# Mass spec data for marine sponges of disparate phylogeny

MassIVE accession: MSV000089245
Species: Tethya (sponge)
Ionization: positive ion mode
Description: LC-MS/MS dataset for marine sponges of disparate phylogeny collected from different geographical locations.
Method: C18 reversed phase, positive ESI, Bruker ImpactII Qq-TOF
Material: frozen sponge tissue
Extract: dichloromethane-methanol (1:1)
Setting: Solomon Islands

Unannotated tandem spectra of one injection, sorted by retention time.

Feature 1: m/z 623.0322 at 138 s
623.032 : 1.00; 558.015 : 0.31; 540.006 : 0.79; 477.989 : 0.44;
475.994 : 0.24; 455.987 : 0.22; 415.972 : 0.18; 413.976 : 0.24;
393.968 : 0.31; 331.953 : 0.16

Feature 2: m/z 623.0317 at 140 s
623.032 : 0.92; 558.017 : 0.30; 540.006 : 1.00; 477.991 : 0.43;
475.993 : 0.33; 455.986 : 0.27; 415.972 : 0.16; 413.977 : 0.22;
393.970 : 0.42; 331.952 : 0.17

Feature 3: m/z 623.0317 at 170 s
623.033 : 1.00; 558.017 : 0.36; 541.010 : 0.15; 540.006 : 0.81;
477.990 : 0.44; 475.993 : 0.31; 455.989 : 0.30; 413.978 : 0.21;
393.970 : 0.27; 331.953 : 0.22

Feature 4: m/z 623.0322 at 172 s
623.032 : 1.00; 558.018 : 0.37; 540.006 : 0.79; 477.990 : 0.34;
475.993 : 0.22; 455.986 : 0.26; 415.973 : 0.17; 413.976 : 0.19;
393.971 : 0.29; 331.953 : 0.16

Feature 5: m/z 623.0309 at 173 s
623.032 : 1.00; 558.016 : 0.33; 540.005 : 0.81; 477.990 : 0.37;
475.993 : 0.27; 455.987 : 0.31; 415.971 : 0.16; 413.976 : 0.25;
393.971 : 0.29; 331.953 : 0.16

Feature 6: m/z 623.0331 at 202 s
623.032 : 1.00; 558.017 : 0.30; 540.007 : 0.74; 477.989 : 0.38;
475.994 : 0.17; 455.988 : 0.21; 415.971 : 0.13; 413.976 : 0.18;
393.970 : 0.27; 331.954 : 0.21

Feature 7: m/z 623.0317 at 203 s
623.032 : 1.00; 558.016 : 0.24; 540.006 : 0.69; 477.990 : 0.38;
475.993 : 0.23; 455.988 : 0.21; 415.972 : 0.14; 413.976 : 0.18;
393.970 : 0.26; 331.953 : 0.17

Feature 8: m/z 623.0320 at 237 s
623.033 : 1.00; 558.016 : 0.33; 540.005 : 0.83; 477.989 : 0.27;
475.994 : 0.24; 455.988 : 0.21; 415.972 : 0.16; 413.978 : 0.18;
393.970 : 0.33; 331.953 : 0.18

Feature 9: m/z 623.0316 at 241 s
623.032 : 1.00; 558.017 : 0.32; 540.006 : 0.74; 477.989 : 0.33;
475.994 : 0.25; 455.987 : 0.21; 415.973 : 0.18; 413.976 : 0.18;
393.971 : 0.27; 331.954 : 0.20

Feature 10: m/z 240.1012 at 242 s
240.101 : 1.00; 229.087 : 0.08; 225.078 : 0.09; 185.098 : 0.15;
184.098 : 0.12; 183.091 : 0.20; 162.055 : 0.06; 127.032 : 0.05;
126.024 : 0.09

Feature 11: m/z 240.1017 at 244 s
240.101 : 1.00; 229.088 : 0.05; 225.078 : 0.07; 185.098 : 0.11;
184.099 : 0.12; 183.091 : 0.16; 170.075 : 0.05; 162.054 : 0.07;
127.033 : 0.06; 126.024 : 0.07

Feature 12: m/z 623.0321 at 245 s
623.032 : 1.00; 558.019 : 0.29; 540.007 : 0.98; 477.991 : 0.34;
475.994 : 0.31; 455.987 : 0.25; 415.975 : 0.20; 413.977 : 0.24;
393.971 : 0.38

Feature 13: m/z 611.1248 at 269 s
319.055 : 0.04; 318.059 : 0.15; 317.056 : 1.00; 286.038 : 0.17

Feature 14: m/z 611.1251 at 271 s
319.054 : 0.05; 318.060 : 0.15; 317.056 : 1.00; 286.039 : 0.15

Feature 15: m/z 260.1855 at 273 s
260.186 : 0.50; 171.090 : 0.51; 171.054 : 0.55; 169.075 : 0.82;
156.045 : 0.61; 154.065 : 0.43; 144.044 : 0.51; 132.045 : 1.00;
130.065 : 0.81; 128.049 : 0.52

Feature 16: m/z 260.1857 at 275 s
260.186 : 0.67; 171.054 : 0.43; 169.076 : 0.56; 156.044 : 0.35;
154.064 : 0.31; 144.044 : 1.00; 132.044 : 0.75; 130.065 : 0.44;
128.050 : 0.41; 85.029 : 0.36

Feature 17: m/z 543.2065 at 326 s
297.123 : 0.21; 296.147 : 0.18; 295.144 : 1.00; 277.133 : 0.07;
175.086 : 0.05; 150.091 : 0.31; 144.044 : 0.30; 122.068 : 0.04;
121.065 : 0.33

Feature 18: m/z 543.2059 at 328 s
297.123 : 0.20; 296.148 : 0.17; 295.144 : 1.00; 277.134 : 0.09;
175.086 : 0.04; 171.090 : 0.06; 151.094 : 0.04; 150.091 : 0.27;
144.044 : 0.27; 121.065 : 0.30

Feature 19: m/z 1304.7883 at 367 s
1304.788 : 1.00; 1300.275 : 0.05; 136.076 : 0.09

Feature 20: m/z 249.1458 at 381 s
249.145 : 1.00; 248.199 : 0.04

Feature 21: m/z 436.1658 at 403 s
436.165 : 1.00; 292.119 : 0.15; 291.113 : 0.16; 279.112 : 0.08;
277.096 : 0.05; 144.044 : 0.14; 130.064 : 0.06

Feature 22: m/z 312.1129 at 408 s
312.113 : 1.00; 284.118 : 0.16

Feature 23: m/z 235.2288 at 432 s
235.229 : 1.00; 233.149 : 0.06; 214.205 : 0.06; 180.087 : 0.06;
128.070 : 0.06

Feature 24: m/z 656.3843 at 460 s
656.384 : 0.56; 355.259 : 0.12; 210.148 : 0.07; 180.088 : 0.08;
101.115 : 0.07; 100.112 : 1.00

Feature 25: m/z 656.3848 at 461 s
656.384 : 0.50; 355.259 : 0.09; 210.149 : 0.07; 180.087 : 0.08;
101.116 : 0.06; 100.112 : 1.00

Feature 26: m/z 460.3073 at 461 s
460.305 : 0.99; 359.277 : 0.20; 358.273 : 1.00; 230.190 : 0.06;
88.039 : 0.06

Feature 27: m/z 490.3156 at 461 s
490.316 : 1.00; 359.277 : 0.14; 358.274 : 0.67; 230.190 : 0.07;
148.111 : 0.05

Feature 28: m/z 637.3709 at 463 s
637.370 : 0.72; 181.089 : 0.07; 180.087 : 1.00; 154.049 : 0.06;
109.101 : 0.07

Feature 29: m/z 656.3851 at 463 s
656.384 : 0.43; 654.366 : 0.05; 653.367 : 0.06; 355.258 : 0.10;
210.149 : 0.09; 180.087 : 0.17; 101.115 : 0.04; 100.112 : 1.00

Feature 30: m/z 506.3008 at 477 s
506.300 : 0.30; 504.329 : 0.05; 358.274 : 0.05; 230.189 : 0.05;
169.047 : 0.06; 155.063 : 0.10; 149.115 : 0.09; 148.112 : 1.00;
120.081 : 0.05
